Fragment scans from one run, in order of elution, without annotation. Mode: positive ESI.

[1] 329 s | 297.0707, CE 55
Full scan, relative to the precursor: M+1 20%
# MZ|relative abundance
275.016|0.04
215.050|0.17
197.039|0.08
179.086|0.07
174.985|0.16
144.081|0.04
136.076|0.04
97.008|0.11
93.071|0.04
91.055|1.00

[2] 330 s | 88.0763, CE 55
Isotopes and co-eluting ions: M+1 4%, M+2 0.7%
# MZ|relative abundance
88.076|1.00
70.066|0.01
65.884|0.01
56.951|0.01

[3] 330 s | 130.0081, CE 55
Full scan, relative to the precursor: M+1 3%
# MZ|relative abundance
130.008|0.01
125.003|0.01
120.024|0.26
106.993|0.01
103.055|0.03
102.014|0.02
97.008|1.00
88.113|0.03
78.998|0.23
60.987|0.07

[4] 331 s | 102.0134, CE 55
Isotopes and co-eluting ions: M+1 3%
# MZ|relative abundance
102.014|0.02
97.008|1.00
78.998|0.28
60.987|0.09

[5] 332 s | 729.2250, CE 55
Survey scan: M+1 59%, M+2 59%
# MZ|relative abundance
241.015|0.09
236.009|0.06
217.999|0.54
213.020|0.08
199.988|0.29
192.019|0.07
179.086|0.13
174.993|0.24
174.009|0.27
171.993|1.00

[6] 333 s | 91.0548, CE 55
# MZ|relative abundance
91.055|1.00
85.863|0.01
80.897|0.01
65.959|0.01
65.039|0.17
56.966|0.04

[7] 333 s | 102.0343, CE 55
# MZ|relative abundance
97.008|1.00
78.998|0.27
60.987|0.09

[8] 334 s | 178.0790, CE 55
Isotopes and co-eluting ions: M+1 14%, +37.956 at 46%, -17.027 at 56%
# MZ|relative abundance
178.078|1.00
176.062|0.01
160.055|0.01
152.062|0.01
91.055|0.01

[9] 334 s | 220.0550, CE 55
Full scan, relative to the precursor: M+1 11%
# MZ|relative abundance
215.050|0.17
197.039|0.12
169.044|0.17
151.034|0.05
97.008|0.26
93.070|0.03
92.058|0.04
91.055|1.00
78.998|0.05
56.966|0.06

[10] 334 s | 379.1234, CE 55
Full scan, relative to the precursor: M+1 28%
# MZ|relative abundance
333.093|0.03
215.050|0.08
180.089|0.30
179.086|1.00
178.078|0.52
156.077|0.04
111.075|0.04
110.072|0.50
91.055|0.05
83.061|0.04

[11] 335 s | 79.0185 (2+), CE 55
# MZ|relative abundance
120.024|0.11
97.008|0.86
95.050|0.11
79.022|0.06
79.018|0.07
76.516|0.21
67.511|0.15
63.999|0.06
58.505|0.07
56.966|1.00

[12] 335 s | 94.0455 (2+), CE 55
# MZ|relative abundance
150.966|0.37
148.969|1.00
130.959|0.63
121.958|0.47
104.908|0.23
102.510|0.20
92.000|0.21
91.002|0.75
68.050|0.99
67.055|0.26

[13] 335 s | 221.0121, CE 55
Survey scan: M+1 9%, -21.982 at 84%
# MZ|relative abundance
215.050|0.15
197.039|0.10
169.044|0.17
169.017|0.05
151.034|0.05
97.008|0.24
92.058|0.13
91.055|1.00
84.960|0.06
56.966|0.12

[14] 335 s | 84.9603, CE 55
# MZ|relative abundance
84.960|1.00
71.953|0.22
69.034|0.02
61.012|0.02
57.074|0.01
56.966|0.92
56.050|0.05
55.015|0.01

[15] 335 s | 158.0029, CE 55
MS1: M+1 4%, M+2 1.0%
# MZ|relative abundance
148.019|0.05
130.008|0.05
125.003|0.57
120.024|0.09
106.992|0.37
102.014|0.01
97.008|1.00
78.998|0.32
60.987|0.03

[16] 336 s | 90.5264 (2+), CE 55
# MZ|relative abundance
113.964|0.10
88.024|0.06
74.120|0.07
70.930|0.05
68.953|0.11
65.567|0.05
65.039|1.00
59.662|0.05
56.966|0.22
51.867|0.05

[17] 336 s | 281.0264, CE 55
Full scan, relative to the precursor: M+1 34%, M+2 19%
# MZ|relative abundance
204.260|0.04
192.998|0.04
191.018|0.05
179.085|0.07
178.078|0.05
150.027|0.03
116.967|0.08
92.058|0.05
91.055|1.00
56.966|0.04

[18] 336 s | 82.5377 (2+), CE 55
# MZ|relative abundance
100.025|0.21
82.538|0.22
80.035|0.15
76.516|0.11
71.530|0.10
71.030|1.00
67.511|0.12
56.966|0.88
56.050|0.09
55.055|0.10

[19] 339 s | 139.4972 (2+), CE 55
# MZ|relative abundance
174.985|0.65
133.550|0.42
116.967|1.00
98.898|0.83
97.065|0.64
77.454|0.46
74.206|0.46
69.034|0.76
68.437|0.43
63.268|0.46

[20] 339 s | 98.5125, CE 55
# MZ|relative abundance
90.948|0.01
81.071|0.03
79.055|0.01
74.976|0.01
72.938|0.03
71.050|0.02
70.066|0.03
68.953|0.18
56.966|1.00

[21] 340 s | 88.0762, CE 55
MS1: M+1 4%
# MZ|relative abundance
88.076|1.00
70.066|0.01
67.952|0.01
66.014|0.01
52.083|0.01

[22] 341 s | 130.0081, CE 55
# MZ|relative abundance
125.003|0.01
120.024|0.25
103.055|0.04
102.014|0.03
97.008|1.00
95.050|0.01
88.113|0.05
78.998|0.24
60.987|0.05

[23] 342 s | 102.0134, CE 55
# MZ|relative abundance
102.013|0.02
97.008|1.00
78.998|0.28
60.987|0.10

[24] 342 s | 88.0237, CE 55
# MZ|relative abundance
88.022|0.91
70.066|1.00
66.055|0.71

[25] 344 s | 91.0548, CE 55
# MZ|relative abundance
91.055|1.00
75.026|0.01
66.033|0.01
66.002|0.01
65.039|0.17
56.966|0.03

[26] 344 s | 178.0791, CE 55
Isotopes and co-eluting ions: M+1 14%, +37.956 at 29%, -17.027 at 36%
# MZ|relative abundance
178.078|1.00
176.062|0.01
152.062|0.01

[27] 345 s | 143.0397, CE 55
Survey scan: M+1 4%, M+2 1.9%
# MZ|relative abundance
138.034|0.54
120.024|1.00
119.021|0.10
97.008|0.87
84.960|0.27
78.998|0.38
74.958|0.09
66.057|0.09
60.987|0.14
58.993|0.10

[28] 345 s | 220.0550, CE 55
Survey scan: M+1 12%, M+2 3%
# MZ|relative abundance
215.050|0.17
203.143|0.07
197.039|0.11
169.044|0.17
151.034|0.06
97.008|0.25
93.070|0.04
92.058|0.04
91.055|1.00
78.998|0.05

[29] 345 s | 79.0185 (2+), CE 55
# MZ|relative abundance
120.024|0.12
97.008|1.00
95.050|0.17
85.521|0.08
79.019|0.07
76.516|0.28
72.938|0.06
67.511|0.14
63.371|0.06
56.966|0.92

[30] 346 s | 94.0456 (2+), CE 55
# MZ|relative abundance
171.985|0.18
150.966|0.45
148.969|1.00
130.958|0.60
123.955|0.20
121.958|0.64
91.002|0.62
71.030|0.19
68.050|0.31
67.055|0.16

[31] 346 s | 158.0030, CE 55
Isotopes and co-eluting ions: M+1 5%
# MZ|relative abundance
148.019|0.04
130.008|0.04
125.003|0.55
120.024|0.08
106.992|0.37
102.014|0.01
97.008|1.00
78.998|0.38
63.003|0.01
60.987|0.03

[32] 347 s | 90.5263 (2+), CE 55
# MZ|relative abundance
154.264|0.09
119.631|0.09
113.964|0.17
77.870|0.09
68.953|0.30
65.039|1.00
62.179|0.09
61.164|0.10
56.966|0.32
56.824|0.09

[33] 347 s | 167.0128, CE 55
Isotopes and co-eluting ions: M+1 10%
# MZ|relative abundance
138.079|0.06
125.986|0.06
125.954|0.05
120.981|0.08
120.081|0.32
105.963|0.06
102.971|0.20
84.960|1.00
84.928|0.06
56.966|0.09

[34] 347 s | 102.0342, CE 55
# MZ|relative abundance
97.008|1.00
78.998|0.30
60.987|0.11

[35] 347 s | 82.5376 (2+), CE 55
# MZ|relative abundance
148.969|0.09
100.025|0.24
82.538|0.27
80.035|0.32
76.516|0.10
71.030|0.89
67.511|0.16
58.505|0.09
56.966|1.00
55.055|0.09

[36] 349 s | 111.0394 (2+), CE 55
# MZ|relative abundance
106.004|0.20
105.536|0.30
105.004|0.55
100.025|0.21
96.531|0.42
95.061|1.00
88.953|0.21
86.993|0.32
70.943|0.25
68.953|0.92

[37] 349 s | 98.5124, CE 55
# MZ|relative abundance
90.948|0.02
87.005|0.02
81.070|0.02
79.055|0.01
74.976|0.01
72.938|0.02
71.050|0.01
70.066|0.03
68.953|0.14
56.966|1.00

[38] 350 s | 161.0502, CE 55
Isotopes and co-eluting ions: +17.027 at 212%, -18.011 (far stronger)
# MZ|relative abundance
161.050|0.15
144.081|0.12
138.034|1.00
136.055|0.03
120.024|0.10
118.065|0.02
105.070|0.03
97.008|0.10
84.960|0.02
78.998|0.03

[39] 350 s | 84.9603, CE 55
# MZ|relative abundance
84.960|1.00
74.976|0.02
71.953|0.22
69.071|0.03
69.034|0.02
67.055|0.03
61.023|0.02
60.979|0.02
56.966|0.94
56.050|0.08

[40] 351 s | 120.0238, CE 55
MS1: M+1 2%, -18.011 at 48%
# MZ|relative abundance
120.024|0.67
103.055|0.95
97.008|1.00
91.055|0.81
90.868|0.31
81.010|0.40
78.998|0.47
74.078|0.31
74.062|0.37
71.052|0.46

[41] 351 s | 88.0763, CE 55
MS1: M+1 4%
# MZ|relative abundance
88.076|1.00
72.045|0.01
70.066|0.01
65.936|0.01

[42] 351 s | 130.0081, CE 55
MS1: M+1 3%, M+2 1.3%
# MZ|relative abundance
125.003|0.02
120.024|0.26
103.055|0.02
102.014|0.04
97.008|1.00
88.113|0.03
78.998|0.26
60.987|0.07

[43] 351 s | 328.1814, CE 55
# MZ|relative abundance
182.095|0.08
181.092|0.91
180.090|1.00
179.085|0.60
178.078|0.26
176.086|0.08
88.104|0.03
87.100|0.11
86.097|0.19
69.071|0.03

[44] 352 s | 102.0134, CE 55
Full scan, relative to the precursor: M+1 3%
# MZ|relative abundance
102.014|0.02
97.008|1.00
78.998|0.29
60.987|0.11

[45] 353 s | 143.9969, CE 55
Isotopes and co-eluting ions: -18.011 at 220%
# MZ|relative abundance
138.034|0.39
121.966|1.00
120.024|0.62
113.067|0.13
97.008|0.67
84.960|0.75
78.998|0.33
62.930|0.53
58.935|0.14
58.930|0.16

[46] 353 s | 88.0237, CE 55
# MZ|relative abundance
88.022|0.71
70.066|1.00

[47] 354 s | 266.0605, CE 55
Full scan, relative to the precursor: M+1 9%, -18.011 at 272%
# MZ|relative abundance
243.045|0.10
221.182|0.09
220.178|1.00
219.174|0.14
212.086|0.14
204.147|0.35
197.039|0.08
138.034|0.09
125.003|0.07
91.055|0.16

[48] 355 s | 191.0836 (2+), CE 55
# MZ|relative abundance
227.070|0.13
163.123|0.08
146.097|0.13
144.081|0.08
130.065|0.16
120.081|0.15
105.963|0.35
105.070|1.00
91.055|0.27
56.966|0.12

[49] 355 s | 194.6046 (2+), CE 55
# MZ|relative abundance
241.086|0.17
205.076|0.12
177.070|0.14
167.086|1.00
166.971|0.39
165.070|0.17
150.976|0.21
135.044|0.22
109.959|0.42
56.966|0.28

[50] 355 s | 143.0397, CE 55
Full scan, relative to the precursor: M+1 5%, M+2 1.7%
# MZ|relative abundance
138.034|0.70
136.153|0.11
120.024|1.00
102.013|0.11
97.008|0.75
84.960|0.15
78.998|0.27
60.987|0.12

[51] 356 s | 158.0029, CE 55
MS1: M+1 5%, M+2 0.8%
# MZ|relative abundance
148.019|0.04
130.008|0.05
125.003|0.59
120.024|0.09
106.992|0.40
102.014|0.02
97.008|1.00
78.998|0.40
63.003|0.01
60.987|0.03

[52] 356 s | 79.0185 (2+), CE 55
# MZ|relative abundance
126.539|0.03
120.024|0.12
97.008|1.00
95.050|0.09
85.521|0.04
79.022|0.05
76.516|0.09
67.511|0.07
63.999|0.04
56.966|0.64

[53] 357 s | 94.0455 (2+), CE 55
# MZ|relative abundance
171.985|0.21
150.966|0.27
148.969|1.00
130.958|0.50
123.955|0.16
121.958|0.46
102.510|0.17
91.002|0.36
71.030|0.18
67.055|0.22

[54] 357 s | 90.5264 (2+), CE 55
# MZ|relative abundance
131.975|0.12
113.964|0.45
79.018|0.16
72.938|0.18
71.390|0.14
68.953|0.44
65.039|1.00
63.426|0.13
58.841|0.12
56.966|0.59

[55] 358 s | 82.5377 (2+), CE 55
# MZ|relative abundance
100.025|0.23
82.538|0.28
80.035|0.31
72.029|0.12
71.030|0.86
67.511|0.18
62.025|0.08
58.505|0.07
56.966|1.00
55.055|0.10

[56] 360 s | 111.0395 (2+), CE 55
# MZ|relative abundance
203.447|0.51
203.435|0.36
106.004|0.49
105.536|0.46
105.004|0.77
100.025|0.43
96.531|0.70
95.061|0.80
70.943|0.38
68.953|1.00

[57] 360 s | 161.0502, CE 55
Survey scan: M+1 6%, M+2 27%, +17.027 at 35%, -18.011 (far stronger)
# MZ|relative abundance
161.050|0.15
152.050|0.02
144.081|0.01
138.034|1.00
136.055|0.03
127.007|0.01
120.024|0.09
105.070|0.01
97.008|0.08
78.998|0.02

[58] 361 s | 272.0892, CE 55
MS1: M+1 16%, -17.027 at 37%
# MZ|relative abundance
196.022|0.09
190.011|0.11
182.990|0.34
174.985|0.10
173.006|1.00
168.974|0.13
166.995|0.63
154.995|0.21
105.070|0.04
91.055|0.06

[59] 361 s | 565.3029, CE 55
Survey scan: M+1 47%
# MZ|relative abundance
304.871|0.09
202.107|0.06
202.095|0.06
180.089|0.09
179.086|1.00
178.078|0.33
116.071|0.04
84.081|0.19
72.082|0.07
70.066|0.37

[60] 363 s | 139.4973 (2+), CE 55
# MZ|relative abundance
202.093|1.00
202.081|0.44
174.985|0.64
116.972|0.31
116.967|0.44
98.898|0.45
97.065|0.19
74.626|0.21
69.046|0.29
69.034|0.49

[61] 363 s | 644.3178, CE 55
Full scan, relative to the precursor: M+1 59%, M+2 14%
# MZ|relative abundance
180.089|0.08
179.086|1.00
178.078|0.35
164.107|0.03
122.024|0.04
120.081|0.03
86.097|0.03
84.081|0.14
81.034|0.05
70.066|0.04

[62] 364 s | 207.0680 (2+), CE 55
# MZ|relative abundance
261.055|0.11
198.001|0.10
187.003|0.15
184.969|0.86
174.985|1.00
156.974|0.11
130.065|0.68
105.070|0.10
91.055|0.27
56.966|0.14

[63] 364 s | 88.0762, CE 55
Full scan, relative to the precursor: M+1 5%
# MZ|relative abundance
88.076|1.00
70.066|0.01
65.998|0.01
65.964|0.01
61.070|0.01

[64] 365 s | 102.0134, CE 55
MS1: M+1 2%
# MZ|relative abundance
102.014|0.02
97.008|1.00
78.998|0.31
60.987|0.11

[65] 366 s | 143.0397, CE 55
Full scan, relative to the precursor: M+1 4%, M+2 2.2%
# MZ|relative abundance
143.040|0.12
138.034|0.83
120.024|0.87
97.923|0.12
97.008|1.00
78.998|0.29
67.966|0.10
60.987|0.15

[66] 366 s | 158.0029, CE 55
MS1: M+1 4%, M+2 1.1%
# MZ|relative abundance
148.019|0.04
130.008|0.04
125.003|0.57
120.024|0.08
106.992|0.42
102.013|0.01
99.045|0.02
97.008|1.00
78.998|0.38
60.987|0.03

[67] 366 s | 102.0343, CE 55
# MZ|relative abundance
97.008|1.00
78.998|0.29
60.987|0.11

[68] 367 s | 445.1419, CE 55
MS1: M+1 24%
# MZ|relative abundance
304.867|0.03
184.076|0.02
180.089|0.09
179.086|1.00
178.078|0.44
134.027|0.07
130.065|0.04
88.022|0.14
70.066|0.04
56.050|0.03

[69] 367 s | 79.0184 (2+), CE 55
# MZ|relative abundance
120.024|0.16
97.008|1.00
95.050|0.08
88.024|0.05
85.521|0.04
79.019|0.05
76.516|0.09
67.511|0.09
60.987|0.05
56.966|0.68

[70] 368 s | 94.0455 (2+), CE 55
# MZ|relative abundance
171.985|0.18
150.966|0.26
148.969|1.00
132.955|0.18
130.958|0.56
123.955|0.17
121.958|0.53
92.000|0.19
91.002|0.55
67.055|0.13

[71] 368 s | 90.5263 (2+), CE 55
# MZ|relative abundance
148.273|0.28
144.260|0.28
113.964|0.77
88.347|0.28
87.826|0.28
68.953|1.00
65.854|0.27
65.781|0.32
65.039|0.84
56.966|0.98

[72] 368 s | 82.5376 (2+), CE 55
# MZ|relative abundance
100.025|0.24
82.538|0.19
80.035|0.18
76.516|0.11
72.029|0.08
71.530|0.10
71.030|1.00
67.511|0.21
56.966|0.98
55.055|0.07

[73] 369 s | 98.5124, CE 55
# MZ|relative abundance
90.948|0.02
87.005|0.03
81.070|0.03
72.938|0.03
71.050|0.01
70.066|0.03
68.953|0.12
56.966|1.00
56.943|0.02
55.019|0.02

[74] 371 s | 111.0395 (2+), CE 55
# MZ|relative abundance
204.694|0.38
107.001|0.27
105.537|0.41
105.004|0.81
96.531|0.53
95.061|0.26
71.459|0.26
70.943|0.53
68.953|1.00
55.055|0.27

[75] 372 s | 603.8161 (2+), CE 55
# MZ|relative abundance
213.123|0.08
206.517|0.09
181.097|0.09
180.089|0.22
179.086|1.00
178.078|0.39
127.087|0.18
120.081|0.16
86.097|0.09
84.081|0.11

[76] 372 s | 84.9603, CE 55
# MZ|relative abundance
84.960|1.00
78.042|0.01
75.927|0.02
74.976|0.02
71.953|0.25
69.034|0.02
67.055|0.02
60.976|0.02
56.966|0.94
56.050|0.08

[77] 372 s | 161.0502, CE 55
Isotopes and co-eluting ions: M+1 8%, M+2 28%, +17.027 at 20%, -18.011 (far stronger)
# MZ|relative abundance
161.050|0.14
152.050|0.01
138.034|1.00
136.055|0.03
120.024|0.10
100.048|0.03
99.044|0.01
97.008|0.07
84.960|0.01
78.998|0.02

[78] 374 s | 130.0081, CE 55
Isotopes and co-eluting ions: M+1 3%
# MZ|relative abundance
128.062|0.02
120.024|0.23
106.992|0.01
103.055|0.04
102.014|0.03
99.012|0.01
97.008|1.00
88.113|0.02
78.998|0.27
60.987|0.07

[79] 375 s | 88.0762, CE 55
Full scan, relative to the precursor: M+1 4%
# MZ|relative abundance
88.076|1.00
72.045|0.01
71.013|0.01
70.066|0.01
66.032|0.01
65.908|0.01
56.050|0.01

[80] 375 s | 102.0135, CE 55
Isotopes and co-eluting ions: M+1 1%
# MZ|relative abundance
102.014|0.02
97.008|1.00
78.998|0.32
60.987|0.12

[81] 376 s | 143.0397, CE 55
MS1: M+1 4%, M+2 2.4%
# MZ|relative abundance
138.034|0.81
120.024|1.00
102.013|0.15
97.008|0.82
84.960|0.18
78.998|0.38
66.099|0.11
66.052|0.10
60.987|0.13

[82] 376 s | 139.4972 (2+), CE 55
# MZ|relative abundance
174.985|1.00
116.972|0.31
116.967|0.57
98.898|0.66
83.050|0.26
79.055|0.28
71.572|0.36
69.034|0.50
66.059|0.26
56.966|0.25

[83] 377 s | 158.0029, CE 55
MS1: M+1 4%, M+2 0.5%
# MZ|relative abundance
148.019|0.04
130.008|0.04
125.003|0.59
120.024|0.07
106.992|0.39
102.014|0.02
99.045|0.04
97.008|1.00
78.998|0.41
60.987|0.04

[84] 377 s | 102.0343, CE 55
# MZ|relative abundance
97.008|1.00
78.998|0.31
60.987|0.11

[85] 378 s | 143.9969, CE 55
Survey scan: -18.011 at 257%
# MZ|relative abundance
138.034|0.64
121.966|1.00
120.024|0.60
103.956|0.15
97.008|0.63
93.982|0.13
84.960|0.80
78.998|0.24
62.930|0.47
56.897|0.13

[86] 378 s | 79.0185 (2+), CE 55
# MZ|relative abundance
120.024|0.15
97.008|1.00
95.050|0.10
85.521|0.03
79.022|0.03
79.019|0.08
76.516|0.23
67.511|0.06
60.045|0.05
56.966|0.61

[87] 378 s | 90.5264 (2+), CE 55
# MZ|relative abundance
131.974|0.20
113.964|0.62
87.004|0.17
72.938|0.15
71.403|0.17
68.953|1.00
68.565|0.17
67.511|0.18
65.039|0.25
56.966|0.63

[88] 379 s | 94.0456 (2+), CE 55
# MZ|relative abundance
150.966|0.35
148.969|1.00
132.955|0.22
130.958|0.57
121.958|0.54
102.510|0.21
92.000|0.21
91.002|0.53
80.932|0.17
67.055|0.20

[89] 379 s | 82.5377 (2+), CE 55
# MZ|relative abundance
100.025|0.19
82.538|0.18
80.035|0.23
76.516|0.11
72.029|0.09
71.030|0.84
67.511|0.18
58.505|0.06
56.966|1.00
55.055|0.07

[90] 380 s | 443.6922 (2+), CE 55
# MZ|relative abundance
180.089|0.14
179.086|1.00
178.078|0.50
156.077|0.13
145.050|0.11
130.065|0.07
120.081|0.06
110.072|0.14
70.066|0.13
69.071|0.09

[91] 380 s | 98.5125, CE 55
# MZ|relative abundance
90.948|0.02
87.005|0.01
81.071|0.02
74.976|0.02
72.938|0.03
70.066|0.03
68.953|0.10
56.966|1.00
56.943|0.01

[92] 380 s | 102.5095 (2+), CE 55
# MZ|relative abundance
143.040|0.01
120.024|0.18
97.008|1.00
78.998|0.36
60.987|0.12

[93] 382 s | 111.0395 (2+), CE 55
# MZ|relative abundance
203.420|0.56
106.005|0.28
105.004|0.42
100.025|0.28
96.531|0.31
88.953|0.17
70.943|0.30
68.998|0.15
68.953|1.00
55.055|0.15

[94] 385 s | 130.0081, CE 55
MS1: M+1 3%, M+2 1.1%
# MZ|relative abundance
128.062|0.03
128.050|0.01
120.024|0.24
103.055|0.10
102.014|0.02
97.008|1.00
95.050|0.03
88.113|0.02
78.998|0.31
60.987|0.06

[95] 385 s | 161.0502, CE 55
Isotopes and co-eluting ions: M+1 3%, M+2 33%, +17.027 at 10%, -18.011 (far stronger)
# MZ|relative abundance
161.050|0.15
138.034|1.00
136.055|0.04
120.024|0.09
118.045|0.02
105.070|0.02
97.008|0.09
84.960|0.02
78.998|0.02
56.966|0.01

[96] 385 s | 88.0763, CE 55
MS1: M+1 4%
# MZ|relative abundance
88.076|1.00
70.066|0.01

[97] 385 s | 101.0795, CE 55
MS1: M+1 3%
# MZ|relative abundance
101.079|0.30
98.061|0.03
97.008|1.00
82.066|0.02
78.998|0.30
74.995|0.01
69.034|0.09
60.987|0.12
59.033|0.01
58.030|0.18

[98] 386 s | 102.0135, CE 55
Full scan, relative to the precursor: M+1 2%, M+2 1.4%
# MZ|relative abundance
102.014|0.03
97.008|1.00
78.998|0.31
60.987|0.11

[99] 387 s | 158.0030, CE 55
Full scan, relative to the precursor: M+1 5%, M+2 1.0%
# MZ|relative abundance
148.018|0.05
130.008|0.05
125.003|0.57
120.024|0.08
106.992|0.40
102.013|0.02
97.008|1.00
78.998|0.34
60.987|0.02

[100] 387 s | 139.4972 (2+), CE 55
# MZ|relative abundance
174.985|0.61
124.089|0.64
116.967|0.37
109.065|0.34
98.898|0.36
97.065|0.40
93.070|0.34
83.050|0.81
69.034|1.00
57.071|0.35

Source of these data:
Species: Bacteroides thetaiotaomicron
Instrument: Thermo Q-Exactive HF
Preparation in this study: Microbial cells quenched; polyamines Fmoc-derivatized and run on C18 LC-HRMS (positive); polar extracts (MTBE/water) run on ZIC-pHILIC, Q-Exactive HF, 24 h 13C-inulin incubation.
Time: 24 h
Method: Fmoc-derivatization-LC-HRMS
Material: microbial cells
Treatment: 13C-labelled inulin tracer
Strain: ATCC 29148
Study: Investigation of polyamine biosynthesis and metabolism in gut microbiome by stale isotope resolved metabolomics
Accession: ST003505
